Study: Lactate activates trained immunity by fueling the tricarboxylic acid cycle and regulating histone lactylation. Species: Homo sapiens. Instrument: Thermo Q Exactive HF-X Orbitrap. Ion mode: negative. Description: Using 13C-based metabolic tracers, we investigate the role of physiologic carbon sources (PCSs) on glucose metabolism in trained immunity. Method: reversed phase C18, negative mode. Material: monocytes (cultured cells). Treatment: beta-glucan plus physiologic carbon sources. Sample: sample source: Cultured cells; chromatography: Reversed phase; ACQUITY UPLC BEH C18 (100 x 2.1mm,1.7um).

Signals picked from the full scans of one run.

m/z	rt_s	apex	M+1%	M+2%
208.9345	132	6.1e4	-	-
216.0335	132	1.0e4	-	-
270.9751	132	1.1e4	-	-
76.9700	133	1.4e4	-	-
75.0087	133	1.1e5	-	-
190.0544	134	6.9e4	-	-
236.8703	134	4.2e4	-	-
173.9575	134	2.9e4	18	-
336.8982	134	2.4e4	26	-
218.9633	134	3.5e4	-	-
124.0074	135	1.4e5	-	-
101.0244	135	4.0e4	-	-
232.9245	135	1.6e4	-	-
135.0314	135	3.8e4	-	-
304.9138	135	1.0e4	-	-
94.9806	136	9.8e4	-	-
145.0507	136	4.2e4	-	-
276.9313	136	2.2e4	-	-
96.9696	137	6.7e4	-	-
212.9159	137	1.6e4	-	-
258.1092	137	1.0e4	-	-
236.0232	137	9.8e3	-	-
112.9857	138	6.5e4	-	-
234.8720	138	6.4e4	-	-
124.0074	139	1.3e5	-	-
204.0335	139	8.0e4	-	-
154.9475	139	7.1e4	-	-
246.0439	140	1.8e5	9	4
240.9107	140	4.2e4	-	-
192.9134	140	1.0e4	-	-
135.0313	141	3.5e4	7	-
315.0832	141	1.0e4	-	-
237.0913	141	2.2e5	9	5
174.0231	141	9.8e4	6	-
112.9857	141	6.1e4	-	-
350.0550	141	2.9e4	14	-
251.0783	141	2.9e4	-	-
218.0127	141	2.4e4	-	-
258.9207	141	2.0e4	-	-
236.0055	141	1.6e4	-	-
137.0357	141	1.5e4	-	-
122.0248	142	6.1e4	-	-
662.1583	142	4.4e4	25	-
429.0810	142	4.3e4	-	-
305.0544	142	1.2e4	-	-
320.8862	142	1.1e4	-	-
81.2783	142	1.0e4	-	-
101.0244	143	4.1e4	-	-
330.9187	143	1.0e4	-	-
507.0577	143	1.0e4	-	-
261.0547	143	1.4e4	-	-
135.0313	143	3.7e4	-	-
278.0701	143	3.3e4	13	-
190.0544	145	1.7e5	7	4
151.0263	145	9.6e4	-	-
239.8713	145	4.4e4	-	-
116.9286	145	1.1e4	-	-
263.0704	145	1.1e4	-	-
309.1124	145	2.0e5	11	4
310.0017	145	3.9e4	-	-
187.9419	145	2.7e4	-	-
257.0777	145	2.0e4	18	-
226.0832	145	1.7e4	-	-
293.0542	145	1.6e4	-	-
164.0672	145	1.3e4	-	-
230.0127	146	1.3e5	8	5
116.0717	146	4.7e4	-	-
88.0404	146	4.5e4	-	-
164.0677	146	1.3e4	-	-
133.0143	146	3.7e4	-	-
164.0748	147	2.1e4	-	-
164.0767	147	1.8e4	-	-
266.0891	147	1.1e4	-	-
261.1532	147	2.8e4	15	-
101.0244	148	4.3e4	-	-
278.0337	148	3.4e4	-	-
346.0557	148	1.7e4	-	-
164.0676	148	1.5e4	-	-
145.0507	149	4.7e4	-	-
232.0589	149	3.7e4	-	-
122.0248	149	7.1e4	-	-
196.0727	149	6.9e4	9	-
258.1343	149	6.4e4	11	-
231.9315	149	4.7e4	6	-
429.0751	149	3.8e4	-	-
336.0393	149	1.4e4	-	-
248.0595	149	1.4e4	27	-
291.0653	149	1.3e4	-	-
115.0037	149	1.0e4	-	-
268.0493	150	1.3e5	8	4
182.0129	150	9.8e3	-	-
235.9534	150	9.5e3	-	-
215.1399	150	1.1e4	-	-
696.1462	150	9.8e3	-	-
188.9863	151	6.6e4	7	5
191.0197	151	3.4e4	-	-
338.0367	151	2.3e4	-	-
227.1400	151	2.0e4	-	-
419.0464	151	1.8e4	21	34
299.9729	151	1.1e4	-	-
